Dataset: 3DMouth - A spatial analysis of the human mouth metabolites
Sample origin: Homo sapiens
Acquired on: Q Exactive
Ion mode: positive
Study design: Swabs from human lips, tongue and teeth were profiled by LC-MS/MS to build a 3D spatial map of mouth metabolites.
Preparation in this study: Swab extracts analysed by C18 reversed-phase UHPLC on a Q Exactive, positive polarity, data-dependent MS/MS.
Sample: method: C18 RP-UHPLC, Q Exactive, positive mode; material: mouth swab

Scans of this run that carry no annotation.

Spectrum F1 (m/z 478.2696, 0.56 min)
Very strong [> 70 %]: 112.8959
Strong [30–70 %]: 96.9233	80.9493	226.0245	210.0498	114.8948
Medium [10–30 %]: 82.9463	155.0713	303.9753	98.9203

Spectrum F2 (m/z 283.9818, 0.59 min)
Very strong [> 70 %]: 226.0239
Strong [30–70 %]: 210.0501
Medium [10–30 %]: 96.9232	80.9484	227.0268
Weak [≤ 10 %]: 188.0710	89.0610	98.9205	164.9226	152.0588

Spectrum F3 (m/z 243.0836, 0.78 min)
Very strong [> 70 %]: 114.0916
Medium [10–30 %]: 158.1175
Weak [≤ 10 %]: 115.0949	86.0970	84.0814	80.9485	155.0701

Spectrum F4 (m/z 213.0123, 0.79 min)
Very strong [> 70 %]: 96.9222
Strong [30–70 %]: 213.0111
Medium [10–30 %]: 98.9205	149.9422	196.0606	80.9492	208.9584
Weak [≤ 10 %]: 116.0722	88.0769	155.0724

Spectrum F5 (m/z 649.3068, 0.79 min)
Very strong [> 70 %]: 155.0702
Strong [30–70 %]: 217.1104	173.0832
Medium [10–30 %]: 80.9491	96.9228	111.0454
Weak [≤ 10 %]: 114.8942	606.9521	112.8967	401.3455

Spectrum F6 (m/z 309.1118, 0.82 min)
Very strong [> 70 %]: 80.9484
Strong [30–70 %]: 82.9454	274.0966	96.9224	121.0286
Medium [10–30 %]: 167.0361	213.0145	197.0476	98.9205	191.0316

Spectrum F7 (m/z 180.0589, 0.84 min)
Very strong [> 70 %]: 180.0589
Medium [10–30 %]: 124.0506
Weak [≤ 10 %]: 142.0611	165.0355	147.0790	136.0757	157.9483	123.0438	165.0544	130.9816

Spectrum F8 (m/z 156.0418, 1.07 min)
Very strong [> 70 %]: 110.0716
Strong [30–70 %]: 125.0026	156.0420
Medium [10–30 %]: 97.0080	106.9923
Weak [≤ 10 %]: 111.0748	126.9555	95.0609	130.0642	144.9660

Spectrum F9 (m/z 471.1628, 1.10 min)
Very strong [> 70 %]: 471.1624
Weak [≤ 10 %]: 103.0767	236.0851	407.2241	392.9254	351.9333	249.1079	86.0973	225.7501

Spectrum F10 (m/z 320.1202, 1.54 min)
Very strong [> 70 %]: 232.0713	277.0980	261.1344
Strong [30–70 %]: 303.1455	214.0619	87.0451	303.1000	233.0720	222.9552	281.9392

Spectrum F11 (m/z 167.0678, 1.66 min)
Very strong [> 70 %]: 126.0915
Medium [10–30 %]: 84.9603	116.9663	139.9821
Weak [≤ 10 %]: 167.0699	127.0755	102.9707	120.9811	120.0808	149.0708

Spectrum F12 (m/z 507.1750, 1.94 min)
Very strong [> 70 %]: 273.0641
Strong [30–70 %]: 291.0749
Medium [10–30 %]: 163.0278	274.0672
Weak [≤ 10 %]: 181.0407	292.0836

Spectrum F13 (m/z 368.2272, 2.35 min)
Very strong [> 70 %]: 217.1068
Medium [10–30 %]: 173.0807	155.0702	218.1102	111.0443
Weak [≤ 10 %]: 261.1331	323.1693	199.0969	348.1311	368.2279

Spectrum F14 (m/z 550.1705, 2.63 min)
Very strong [> 70 %]: 187.0963	303.0522
Strong [30–70 %]: 288.0287	155.0702	233.0105	408.1074
Medium [10–30 %]: 266.0445	304.0568	364.0808	276.0652

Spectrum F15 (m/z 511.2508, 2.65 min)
Very strong [> 70 %]: 511.2512

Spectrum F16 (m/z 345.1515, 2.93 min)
Very strong [> 70 %]: 155.0700	173.0810
Strong [30–70 %]: 231.0776	135.1187	111.0450	287.1508

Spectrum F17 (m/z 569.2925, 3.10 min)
Very strong [> 70 %]: 569.2928
Weak [≤ 10 %]: 123.0932

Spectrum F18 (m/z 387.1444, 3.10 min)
Very strong [> 70 %]: 387.1501
Weak [≤ 10 %]: 155.0701	89.0601	103.0757	173.0809	133.0876	217.1065	111.0443	147.1014	177.1120

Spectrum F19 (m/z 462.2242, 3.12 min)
Very strong [> 70 %]: 123.0918
Medium [10–30 %]: 149.0709	271.1551
Weak [≤ 10 %]: 124.0953	314.1610	297.1344	166.0973	192.0765	155.0702	108.0685

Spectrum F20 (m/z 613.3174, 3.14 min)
Very strong [> 70 %]: 613.3192

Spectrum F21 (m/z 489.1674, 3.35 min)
Very strong [> 70 %]: 489.1666	251.0800
Strong [30–70 %]: 273.0642	361.1166
Medium [10–30 %]: 163.0277	252.0833
Weak [≤ 10 %]: 291.0749	255.0537	362.1201	181.0381

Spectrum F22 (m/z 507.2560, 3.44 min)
Very strong [> 70 %]: 507.2564
Weak [≤ 10 %]: 506.2575

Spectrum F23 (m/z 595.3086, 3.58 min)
Very strong [> 70 %]: 595.3088
Weak [≤ 10 %]: 594.3093

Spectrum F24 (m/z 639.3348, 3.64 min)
Very strong [> 70 %]: 639.3347
Weak [≤ 10 %]: 638.3350

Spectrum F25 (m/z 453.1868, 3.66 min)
Very strong [> 70 %]: 219.0761	155.0701
Strong [30–70 %]: 173.0807	217.1068
Medium [10–30 %]: 261.1329	111.0442	220.0794	237.0865	175.0500
Weak [≤ 10 %]: 453.1825

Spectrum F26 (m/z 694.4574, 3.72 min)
Very strong [> 70 %]: 103.0757
Strong [30–70 %]: 147.1015
Weak [≤ 10 %]: 89.0602	104.0790	133.0859	219.0764	148.1048	117.0912

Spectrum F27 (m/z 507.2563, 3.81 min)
Very strong [> 70 %]: 507.2564

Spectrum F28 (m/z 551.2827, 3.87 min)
Very strong [> 70 %]: 551.2824
Weak [≤ 10 %]: 130.1606

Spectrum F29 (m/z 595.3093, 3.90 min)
Very strong [> 70 %]: 595.3088
Weak [≤ 10 %]: 130.1591

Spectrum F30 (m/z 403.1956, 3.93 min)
Very strong [> 70 %]: 155.0701
Medium [10–30 %]: 187.0963	111.0443	403.1948	156.0735
Weak [≤ 10 %]: 83.0497	127.0754	129.0546	115.0755

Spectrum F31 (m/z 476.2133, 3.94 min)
Very strong [> 70 %]: 244.1046
Medium [10–30 %]: 252.0933	399.1495	245.1048	257.0867	319.1724	89.0602	155.0701	173.0721
Weak [≤ 10 %]: 111.0443

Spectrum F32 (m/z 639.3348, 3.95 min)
Very strong [> 70 %]: 639.3345

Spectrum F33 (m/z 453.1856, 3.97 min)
Very strong [> 70 %]: 219.0762
Strong [30–70 %]: 155.0701	173.0808
Medium [10–30 %]: 217.1069	261.1330	220.0795	111.0443	237.0867
Weak [≤ 10 %]: 175.0501	281.1129

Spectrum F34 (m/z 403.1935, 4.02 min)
Very strong [> 70 %]: 155.0701
Medium [10–30 %]: 187.0963	111.0443	403.1901
Weak [≤ 10 %]: 156.0735	83.0497	127.0754	129.0546	359.1696	115.0755

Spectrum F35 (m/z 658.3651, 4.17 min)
Very strong [> 70 %]: 155.0701
Strong [30–70 %]: 187.0963	173.0807
Medium [10–30 %]: 403.1956	217.1067	261.1329	111.0442	89.0601	393.2113
Weak [≤ 10 %]: 156.0735

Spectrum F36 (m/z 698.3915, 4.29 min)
Very strong [> 70 %]: 155.0702
Strong [30–70 %]: 173.0807
Medium [10–30 %]: 217.1068	89.0602	156.0735	111.0443	698.3951	261.1329	133.0859	389.1802

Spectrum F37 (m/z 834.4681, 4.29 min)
Very strong [> 70 %]: 155.0702
Strong [30–70 %]: 187.0964	403.1960	89.0602
Medium [10–30 %]: 173.0809	111.0443	133.0860	261.1331	217.1069
Weak [≤ 10 %]: 129.0547

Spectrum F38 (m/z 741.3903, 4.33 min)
Very strong [> 70 %]: 155.0702
Strong [30–70 %]: 173.0808
Medium [10–30 %]: 217.1069	89.0602	111.0443	261.1330	133.0859	389.1802
Weak [≤ 10 %]: 156.0735	137.0597

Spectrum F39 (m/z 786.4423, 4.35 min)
Very strong [> 70 %]: 155.0701
Strong [30–70 %]: 173.0807
Medium [10–30 %]: 217.1068	89.0602	111.0443	133.0859	156.0735	261.1329
Weak [≤ 10 %]: 786.4476	389.1801

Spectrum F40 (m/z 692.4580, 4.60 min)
Very strong [> 70 %]: 266.2475
Medium [10–30 %]: 302.2686	284.2580	267.2515	149.0709	236.2370
Weak [≤ 10 %]: 89.0602	264.2316	155.0702	193.0967

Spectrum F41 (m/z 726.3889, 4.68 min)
Very strong [> 70 %]: 155.0701
Strong [30–70 %]: 187.0963	433.2065	217.1067	111.0443
Medium [10–30 %]: 173.0807	143.0701	403.1956	261.1331	161.0807

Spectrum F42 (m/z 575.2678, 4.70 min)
Very strong [> 70 %]: 155.0701	187.0963
Strong [30–70 %]: 111.0443
Medium [10–30 %]: 115.0755	129.0547	217.1068
Weak [≤ 10 %]: 156.0735	83.0497	143.0702	161.0807

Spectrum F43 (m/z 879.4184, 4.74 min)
Very strong [> 70 %]: 200.2371
Strong [30–70 %]: 879.4188
Weak [≤ 10 %]: 201.2405

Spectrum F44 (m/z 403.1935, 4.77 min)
Very strong [> 70 %]: 155.0701
Medium [10–30 %]: 187.0963	111.0443	403.1947
Weak [≤ 10 %]: 156.0735	83.0497	129.0547	127.0754	115.0756	359.1694

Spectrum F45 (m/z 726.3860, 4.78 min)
Very strong [> 70 %]: 155.0702
Strong [30–70 %]: 187.0964	217.1069
Medium [10–30 %]: 111.0443	173.0808	433.2066	261.1331	156.0736	161.0807	403.1957

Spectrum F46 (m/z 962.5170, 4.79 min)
Very strong [> 70 %]: 155.0701
Strong [30–70 %]: 187.0963
Medium [10–30 %]: 173.0807	111.0443	217.1068	261.1329	403.1957	89.0602
Weak [≤ 10 %]: 129.0546	156.0735

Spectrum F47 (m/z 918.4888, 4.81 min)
Very strong [> 70 %]: 155.0702
Strong [30–70 %]: 187.0963
Medium [10–30 %]: 173.0807	217.1068	111.0443	261.1330	403.1959	89.0602
Weak [≤ 10 %]: 129.0547	156.0736

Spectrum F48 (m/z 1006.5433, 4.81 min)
Very strong [> 70 %]: 155.0702
Strong [30–70 %]: 187.0963
Medium [10–30 %]: 173.0807	111.0443	261.1330	403.1958	217.1068	89.0602
Weak [≤ 10 %]: 129.0547	156.0736

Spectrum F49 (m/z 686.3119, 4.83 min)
Very strong [> 70 %]: 155.0701	219.0762
Strong [30–70 %]: 217.1068	173.0807
Medium [10–30 %]: 389.1800	261.1329	669.2859	111.0442	433.2063	281.1127

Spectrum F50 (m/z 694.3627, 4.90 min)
Very strong [> 70 %]: 155.0702
Strong [30–70 %]: 649.3058	217.1068
Medium [10–30 %]: 173.0808	111.0443
Weak [≤ 10 %]: 650.3088	694.3620	156.0734	605.2800	83.0497

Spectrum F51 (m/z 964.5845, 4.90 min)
Very strong [> 70 %]: 280.2631
Medium [10–30 %]: 316.2841	298.2735	281.2672	250.2525
Weak [≤ 10 %]: 278.2474	317.2874	262.2527	299.2769	260.2368

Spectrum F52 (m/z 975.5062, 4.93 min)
Very strong [> 70 %]: 155.0701
Strong [30–70 %]: 173.0807
Medium [10–30 %]: 217.1068	111.0443	649.3056	89.0602	156.0734	123.0806
Weak [≤ 10 %]: 261.1329	149.0709

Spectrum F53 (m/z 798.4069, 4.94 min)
Very strong [> 70 %]: 155.0701
Strong [30–70 %]: 173.0807
Medium [10–30 %]: 217.1068	111.0443	259.1074	156.0735
Weak [≤ 10 %]: 781.3839	83.0497	433.2063	129.0546

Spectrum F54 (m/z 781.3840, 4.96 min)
Very strong [> 70 %]: 155.0701
Strong [30–70 %]: 173.0807
Medium [10–30 %]: 217.1068	111.0443
Weak [≤ 10 %]: 156.0735	83.0497	89.0602	261.1329	129.0547	433.2065

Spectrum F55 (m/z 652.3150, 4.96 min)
Very strong [> 70 %]: 155.0701
Strong [30–70 %]: 156.0735
Medium [10–30 %]: 217.1068	173.0807	157.0751	111.0442	218.1102	174.0840
Weak [≤ 10 %]: 219.1121	652.3144

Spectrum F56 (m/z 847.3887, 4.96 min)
Very strong [> 70 %]: 847.3926	200.2371
Weak [≤ 10 %]: 155.0703	201.2405

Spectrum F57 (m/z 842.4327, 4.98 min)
Very strong [> 70 %]: 155.0701
Strong [30–70 %]: 173.0807	217.1068
Medium [10–30 %]: 111.0443	89.0602
Weak [≤ 10 %]: 261.1330	156.0735	825.4106	433.2063	389.1801

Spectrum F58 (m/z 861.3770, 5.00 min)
Very strong [> 70 %]: 155.0702
Strong [30–70 %]: 219.0762	149.0708	217.1069	259.1075
Medium [10–30 %]: 193.0970	173.0808	365.1703	111.0443	433.2066

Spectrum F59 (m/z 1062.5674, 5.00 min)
Very strong [> 70 %]: 155.0701
Strong [30–70 %]: 173.0807
Medium [10–30 %]: 217.1068	89.0602	111.0443	261.1329
Weak [≤ 10 %]: 133.0859	156.0735	137.0596	199.0963

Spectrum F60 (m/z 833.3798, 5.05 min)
Very strong [> 70 %]: 155.0702
Strong [30–70 %]: 111.0443	173.0808	833.3774	217.1070
Medium [10–30 %]: 129.0547	229.1067	433.2064	156.0735
Weak [≤ 10 %]: 83.0497

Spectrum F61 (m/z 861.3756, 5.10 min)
Very strong [> 70 %]: 155.0701
Strong [30–70 %]: 219.0762	149.0709	217.1068	365.1703
Medium [10–30 %]: 259.1074	193.0970	173.0808	111.0443	433.2064

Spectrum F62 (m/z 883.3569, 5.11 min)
Very strong [> 70 %]: 883.3574
Medium [10–30 %]: 155.0702
Weak [≤ 10 %]: 173.0808	217.1071	111.0447	735.3076	709.3299	433.2166	149.0730	717.2964

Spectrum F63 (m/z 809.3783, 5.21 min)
Very strong [> 70 %]: 155.0700
Strong [30–70 %]: 187.0962	173.0806	217.1067
Medium [10–30 %]: 111.0442	129.0546	433.2062
Weak [≤ 10 %]: 403.1955	161.0806	156.0734

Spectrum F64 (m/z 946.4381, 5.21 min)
Very strong [> 70 %]: 155.0702
Strong [30–70 %]: 217.1068	219.0762
Medium [10–30 %]: 173.0808	111.0443	433.2067	500.1960	156.0735
Weak [≤ 10 %]: 261.1329	187.0964

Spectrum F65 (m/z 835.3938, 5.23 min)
Very strong [> 70 %]: 155.0701
Strong [30–70 %]: 187.0963
Medium [10–30 %]: 111.0443
Weak [≤ 10 %]: 403.1960	156.0735	83.0497	835.3947	129.0547	127.0754	217.1069

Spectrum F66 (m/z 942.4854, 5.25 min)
Very strong [> 70 %]: 155.0701
Strong [30–70 %]: 187.0963
Medium [10–30 %]: 217.1068	111.0443	173.0807	433.2065	261.1329
Weak [≤ 10 %]: 156.0735	403.1958	161.0806

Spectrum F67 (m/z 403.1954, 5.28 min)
Very strong [> 70 %]: 155.0701
Medium [10–30 %]: 187.0963	111.0442	403.1940
Weak [≤ 10 %]: 156.0735	83.0496	129.0546	127.0753	115.0755	359.1696

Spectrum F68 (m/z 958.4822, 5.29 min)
Very strong [> 70 %]: 155.0701
Strong [30–70 %]: 173.0807	187.0963
Medium [10–30 %]: 217.1068	111.0443	433.2064	261.1330	129.0546
Weak [≤ 10 %]: 633.3113	403.1954

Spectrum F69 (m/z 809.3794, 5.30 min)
Very strong [> 70 %]: 155.0701
Strong [30–70 %]: 187.0963
Medium [10–30 %]: 173.0807	111.0442	217.1068	129.0546
Weak [≤ 10 %]: 433.2065	156.0735	389.1800	83.0496

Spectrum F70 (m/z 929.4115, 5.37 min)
Very strong [> 70 %]: 155.0701
Strong [30–70 %]: 219.0761	217.1068
Medium [10–30 %]: 173.0807	111.0442	433.2065
Weak [≤ 10 %]: 156.0735	261.1328	325.1388	281.1127

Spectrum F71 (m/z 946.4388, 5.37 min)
Very strong [> 70 %]: 155.0701
Strong [30–70 %]: 219.0762	217.1068	173.0807
Medium [10–30 %]: 111.0442	433.2064
Weak [≤ 10 %]: 156.0735	261.1329	281.1128	649.3056

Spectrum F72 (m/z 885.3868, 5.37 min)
Very strong [> 70 %]: 155.0701
Strong [30–70 %]: 219.0762	217.1068	173.0807
Medium [10–30 %]: 111.0442	389.1800	433.2063
Weak [≤ 10 %]: 156.0735	261.1329	83.0497

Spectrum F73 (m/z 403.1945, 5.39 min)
Very strong [> 70 %]: 155.0701
Medium [10–30 %]: 187.0963	403.1932	111.0442
Weak [≤ 10 %]: 156.0736	83.0496	129.0546	127.0754	359.1699	115.0755

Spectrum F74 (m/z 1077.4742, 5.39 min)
Very strong [> 70 %]: 155.0701
Strong [30–70 %]: 219.0762	217.1068	259.1074	149.0708
Medium [10–30 %]: 173.0807	193.0970	111.0443	365.1702	433.2063

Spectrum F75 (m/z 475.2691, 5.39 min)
Very strong [> 70 %]: 123.0917
Medium [10–30 %]: 123.0807	149.0708	155.0701
Weak [≤ 10 %]: 271.1436	124.0951	297.1234	475.2696	106.0654	108.0684

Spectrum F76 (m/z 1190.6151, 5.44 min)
Very strong [> 70 %]: 155.0701
Strong [30–70 %]: 173.0807
Medium [10–30 %]: 217.1068	111.0443	89.0602
Weak [≤ 10 %]: 261.1329	156.0735	137.0596	83.0497	199.0963

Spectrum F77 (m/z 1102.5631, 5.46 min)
Very strong [> 70 %]: 155.0701
Strong [30–70 %]: 173.0807
Medium [10–30 %]: 217.1068	111.0442
Weak [≤ 10 %]: 156.0735	89.0601	83.0496	261.1328	137.0596	129.0546

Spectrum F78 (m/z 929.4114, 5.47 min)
Very strong [> 70 %]: 155.0702
Strong [30–70 %]: 219.0762	217.1069
Medium [10–30 %]: 173.0808	111.0443	433.2064	156.0734
Weak [≤ 10 %]: 261.1330	83.0497	649.3066

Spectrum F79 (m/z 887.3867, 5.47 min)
Very strong [> 70 %]: 887.3873
Weak [≤ 10 %]: 155.0700

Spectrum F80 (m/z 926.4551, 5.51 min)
Very strong [> 70 %]: 155.0701
Medium [10–30 %]: 173.0807	217.1068	111.0443
Weak [≤ 10 %]: 156.0735	909.4308	433.2062	83.0497	389.1803	261.1329

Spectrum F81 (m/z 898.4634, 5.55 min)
Very strong [> 70 %]: 155.0701
Strong [30–70 %]: 173.0807	187.0963	111.0443	217.1068
Medium [10–30 %]: 129.0546	161.0807	433.2064	143.0702	156.0735

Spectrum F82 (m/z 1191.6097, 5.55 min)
Very strong [> 70 %]: 155.0702
Medium [10–30 %]: 173.0807	123.0806	217.1069	865.4066	111.0443	271.1438	149.0709
Weak [≤ 10 %]: 433.2068	156.0736

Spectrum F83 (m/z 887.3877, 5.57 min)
Very strong [> 70 %]: 887.3874
Weak [≤ 10 %]: 155.0705

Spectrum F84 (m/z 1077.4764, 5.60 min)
Very strong [> 70 %]: 155.0701
Strong [30–70 %]: 219.0762	259.1074	217.1068	149.0709
Medium [10–30 %]: 173.0808	193.0970	365.1701	111.0443	433.2061

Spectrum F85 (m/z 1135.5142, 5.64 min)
Very strong [> 70 %]: 1135.5137
Weak [≤ 10 %]: 155.0702	156.0757	187.0993	217.1072	689.2982	111.0457	615.2657	578.2538	685.3174

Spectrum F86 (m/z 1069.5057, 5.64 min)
Very strong [> 70 %]: 155.0701
Strong [30–70 %]: 187.0963
Medium [10–30 %]: 217.1068	111.0443	173.0807
Weak [≤ 10 %]: 433.2064	156.0735	83.0497	129.0546	403.1957

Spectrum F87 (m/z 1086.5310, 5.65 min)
Very strong [> 70 %]: 155.0701
Strong [30–70 %]: 187.0963
Medium [10–30 %]: 217.1068	111.0443	173.0807	433.2063
Weak [≤ 10 %]: 403.1956	129.0546	83.0496	156.0735

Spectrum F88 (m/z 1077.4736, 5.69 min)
Very strong [> 70 %]: 155.0702
Strong [30–70 %]: 149.0709	219.0763	259.1075	217.1069
Medium [10–30 %]: 173.0808	193.0970	111.0443	365.1702	433.2067

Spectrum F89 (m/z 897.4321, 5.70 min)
Very strong [> 70 %]: 155.0701
Strong [30–70 %]: 187.0963
Medium [10–30 %]: 217.1068	111.0443	173.0807	433.2063
Weak [≤ 10 %]: 129.0547	156.0735	161.0807	403.1956

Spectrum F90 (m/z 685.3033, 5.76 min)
Very strong [> 70 %]: 685.3027
Medium [10–30 %]: 155.0702
Weak [≤ 10 %]: 111.0443	217.1069	173.0808	187.0964	219.0763	149.0710	129.0546	103.0757

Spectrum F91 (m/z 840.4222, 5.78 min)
Very strong [> 70 %]: 187.0962	155.0700
Strong [30–70 %]: 111.0442	143.0701	403.1956
Medium [10–30 %]: 115.0754	217.1066	161.0806	129.0546	249.1328

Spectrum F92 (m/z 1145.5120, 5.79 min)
Very strong [> 70 %]: 155.0701
Strong [30–70 %]: 219.0761	217.1068
Medium [10–30 %]: 173.0807	111.0442	433.2063
Weak [≤ 10 %]: 156.0735	83.0496	261.1328	325.1388

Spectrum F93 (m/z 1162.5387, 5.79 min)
Very strong [> 70 %]: 155.0701
Strong [30–70 %]: 219.0761	217.1068
Medium [10–30 %]: 173.0807	111.0442	433.2062
Weak [≤ 10 %]: 156.0735	261.1328	83.0497	649.3060

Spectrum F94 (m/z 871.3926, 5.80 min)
Very strong [> 70 %]: 871.3922
Weak [≤ 10 %]: 155.0701	187.0962	111.0443	217.1105	173.0832	143.0704	403.1968	129.0546	83.0498

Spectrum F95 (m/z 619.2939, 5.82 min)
Very strong [> 70 %]: 155.0702
Strong [30–70 %]: 187.0963
Medium [10–30 %]: 111.0443	619.2955
Weak [≤ 10 %]: 173.0808	129.0547	83.0497	156.0735	217.1068	127.0754

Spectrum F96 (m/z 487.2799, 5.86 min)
Very strong [> 70 %]: 123.0805
Strong [30–70 %]: 411.2273	193.0606
Medium [10–30 %]: 315.1334	412.2305	175.0500	297.1229	124.0838
Weak [≤ 10 %]: 316.1366	194.0639

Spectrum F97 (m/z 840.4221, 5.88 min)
Very strong [> 70 %]: 155.0702	187.0963
Strong [30–70 %]: 111.0443
Medium [10–30 %]: 403.1958	217.1068	161.0807	143.0702	115.0755	129.0547	173.0807

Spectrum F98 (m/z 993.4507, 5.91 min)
Very strong [> 70 %]: 155.0702
Strong [30–70 %]: 173.0808
Medium [10–30 %]: 217.1069	111.0443
Weak [≤ 10 %]: 389.1801	156.0736	83.0497	129.0547	127.0755	433.2072

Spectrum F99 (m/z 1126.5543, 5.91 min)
Very strong [> 70 %]: 155.0701
Medium [10–30 %]: 173.0807	217.1068	111.0443
Weak [≤ 10 %]: 156.0735	83.0497	129.0547	433.2062	127.0754	389.1803

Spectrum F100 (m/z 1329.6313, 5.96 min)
Very strong [> 70 %]: 155.0700
Medium [10–30 %]: 111.0442	187.0962	217.1067	173.0806
Weak [≤ 10 %]: 83.0496	129.0546	433.2062	156.0734	403.1955
